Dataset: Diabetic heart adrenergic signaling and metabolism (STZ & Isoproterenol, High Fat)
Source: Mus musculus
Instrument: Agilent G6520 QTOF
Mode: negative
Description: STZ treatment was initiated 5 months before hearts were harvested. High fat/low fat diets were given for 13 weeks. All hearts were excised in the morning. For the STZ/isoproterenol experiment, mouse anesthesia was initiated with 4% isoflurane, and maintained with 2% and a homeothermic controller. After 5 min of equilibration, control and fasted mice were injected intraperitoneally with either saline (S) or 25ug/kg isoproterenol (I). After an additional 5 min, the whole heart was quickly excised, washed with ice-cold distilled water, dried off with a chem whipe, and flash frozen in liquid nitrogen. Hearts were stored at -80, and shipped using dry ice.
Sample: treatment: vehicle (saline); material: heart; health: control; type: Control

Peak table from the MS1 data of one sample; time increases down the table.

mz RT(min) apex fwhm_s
1025.017 8.62 1.4e3 10
880.057 8.62 8.4e2 15
999.887 8.65 1.6e3 14
130.078 8.65 8.2e2 28
1082.578 8.67 2.4e3 51
1001.883 8.67 1.5e3 15
1190.085 8.67 1.1e3 14
754.049 8.67 9.5e2 33
172.089 8.67 8.9e2 16
871.538 8.67 7.9e2 12
503.026 8.69 2.9e3 34
376.016 8.69 2.8e3 36
628.037 8.69 1.7e3 28
158.071 8.69 1.2e3 13
228.148 8.69 1.2e3 12
158.073 8.70 1.1e3 13
1003.070 8.72 1.8e3 30
1189.093 8.74 2.8e3 24
1128.081 8.74 1.7e3 27
252.009 8.74 1.3e3 30
627.040 8.75 2.4e3 33
1150.063 8.75 1.2e3 37
1062.082 8.77 3.1e3 25
1136.577 8.77 2.3e3 32
1064.079 8.77 1.3e3 29
880.054 8.77 7.9e2 20
1136.077 8.79 3.5e3 32
1083.578 8.80 1.8e3 45
1137.557 8.80 1.4e3 34
253.006 8.80 8.2e2 24
128.024 8.82 3.4e3 13
879.059 8.82 1.6e3 28
999.574 8.82 8.0e2 22
1135.079 8.84 3.4e3 30
1199.083 8.85 3.3e3 31
1045.984 8.85 2.6e3 32
1135.579 8.85 2.3e3 32
1072.573 8.85 1.7e3 34
1073.072 8.85 1.1e3 31
900.039 8.89 2.1e3 40
180.021 8.89 7.8e2 8
121.022 8.90 1.7e3 12
1074.569 8.90 1.0e3 31
913.506 8.92 2.4e3 60
1084.576 8.93 1.2e3 45
180.026 8.93 8.8e2 11
461.188 8.95 1.4e3 14
252.012 8.95 1.0e3 6
1146.581 8.95 8.7e2 10
834.493 8.97 1.8e3 75
525.006 8.97 1.2e3 50
921.022 8.98 9.8e2 23
395.085 8.98 9.1e2 13
1147.565 9.00 1.2e3 13
1168.049 9.02 4.0e3 19
887.491 9.02 3.7e3 61
205.999 9.02 2.8e3 49
859.500 9.03 3.7e3 99
273.993 9.03 1.4e3 9
922.022 9.03 8.3e2 15
833.491 9.05 3.5e3 78
274.985 9.05 8.8e2 14
176.029 9.07 3.7e3 15
173.107 9.07 3.1e3 11
1190.030 9.07 2.5e3 10
397.998 9.07 1.7e3 50
285.090 9.07 8.3e2 14
284.251 9.07 7.9e2 34
554.118 9.08 1.3e3 33
808.984 9.08 1.3e3 12
265.034 9.08 1.1e3 11
830.969 9.08 9.5e2 13
117.048 9.10 8.6e2 11
938.959 9.10 8.2e2 247
689.986 9.12 4.1e3 11
1086.997 9.12 3.3e3 11
310.981 9.12 1.8e3 16
145.980 9.12 1.4e3 27
572.459 9.12 8.6e2 34
961.988 9.13 3.7e3 10
1108.981 9.13 2.1e3 10
558.965 9.13 1.9e3 16
292.971 9.13 1.8e3 17
1104.557 9.13 1.7e3 16
433.955 9.13 1.3e3 13
457.972 9.13 1.0e3 13
983.967 9.15 3.7e3 13
985.968 9.15 1.2e3 8
861.510 9.15 7.9e2 25
158.072 9.17 1.6e3 12
580.948 9.17 1.6e3 14
286.088 9.17 1.2e3 21
376.950 9.17 1.1e3 11
1005.954 9.18 2.6e3 11
1130.963 9.18 1.7e3 8
180.011 9.18 1.7e3 12
909.474 9.18 1.4e3 29
727.943 9.18 1.1e3 11
1105.563 9.18 1.1e3 16
600.473 9.18 8.8e2 25
622.931 9.20 3.2e3 10
733.021 9.20 2.8e3 10
1005.946 9.20 2.3e3 11
937.971 9.20 1.7e3 18
1152.946 9.20 1.5e3 8
916.921 9.20 1.2e3 8
984.973 9.20 1.0e3 9
880.010 9.20 1.0e3 10
914.504 9.20 8.4e2 8
1063.911 9.20 8.2e2 7
668.549 9.20 8.0e2 35
461.017 9.22 2.4e3 15
624.928 9.22 2.0e3 10
468.063 9.22 1.9e3 13
771.922 9.22 1.3e3 9
308.018 9.22 1.1e3 23
567.974 9.22 9.8e2 11
643.984 9.23 3.3e3 11
477.935 9.23 2.9e3 13
769.925 9.23 2.1e3 9
754.072 9.23 1.8e3 11
790.976 9.23 1.7e3 10
280.221 9.23 1.6e3 93
533.896 9.23 1.4e3 10
680.896 9.23 1.2e3 8
682.887 9.23 9.8e2 11
608.076 9.23 9.6e2 13
918.910 9.23 8.5e2 7
211.067 9.23 8.4e2 51
901.068 9.23 8.3e2 7
850.932 9.23 7.9e2 9
598.473 9.25 1.6e3 45
812.029 9.25 1.5e3 14
629.064 9.25 1.1e3 9
703.945 9.25 1.0e3 6
1121.980 9.25 9.5e2 349
321.069 9.27 3.2e3 20
327.216 9.27 1.4e3 40
701.940 9.27 1.2e3 13
848.934 9.27 8.2e2 10
665.037 9.28 2.9e3 16
554.949 9.28 2.1e3 16
386.903 9.28 1.6e3 9
833.083 9.28 1.5e3 12
775.125 9.28 1.4e3 14
535.890 9.28 1.3e3 14
703.938 9.28 1.1e3 12
869.985 9.28 1.0e3 14
814.022 9.28 9.4e2 8
1015.520 9.28 9.2e2 25
806.492 9.28 8.7e2 15
351.998 9.30 4.0e3 20
607.080 9.30 3.7e3 16
635.183 9.30 1.3e3 87
388.901 9.30 1.2e3 20
724.991 9.30 1.1e3 19
489.116 9.30 1.1e3 17
176.034 9.30 1.0e3 9
991.914 9.30 7.8e2 21
722.994 9.32 1.5e3 14
650.119 9.32 1.4e3 14
854.137 9.32 1.1e3 13
835.082 9.32 1.1e3 16
1159.952 9.32 9.1e2 158
342.123 9.33 4.2e3 18
482.071 9.33 3.3e3 20
407.956 9.33 3.1e3 22
686.091 9.33 2.8e3 17
175.072 9.33 1.6e3 9
519.057 9.33 1.4e3 5
379.026 9.33 1.2e3 13
872.521 9.33 8.5e2 31
687.068 9.33 8.3e2 10
765.493 9.33 8.3e2 28
144.058 9.33 8.2e2 14
169.009 9.35 2.8e3 12
482.139 9.35 1.9e3 18
232.034 9.35 1.8e3 19
196.058 9.35 1.6e3 14
556.947 9.35 1.6e3 22
667.038 9.35 1.5e3 18
547.074 9.35 1.1e3 10
656.545 9.35 1.0e3 86
467.911 9.35 1.0e3 26
891.038 9.35 9.3e2 18
542.026 9.35 9.3e2 19
666.041 9.35 8.1e2 16
628.135 9.37 3.4e3 13
520.044 9.37 2.5e3 18
688.088 9.37 1.4e3 16
364.104 9.37 1.2e3 19
329.071 9.37 1.2e3 17
796.182 9.37 8.8e2 18
503.123 9.38 3.7e3 16
576.003 9.38 2.9e3 19
409.954 9.38 2.4e3 22
707.148 9.38 1.7e3 13
540.031 9.38 1.5e3 21
150.008 9.38 1.5e3 26
746.048 9.38 1.3e3 12
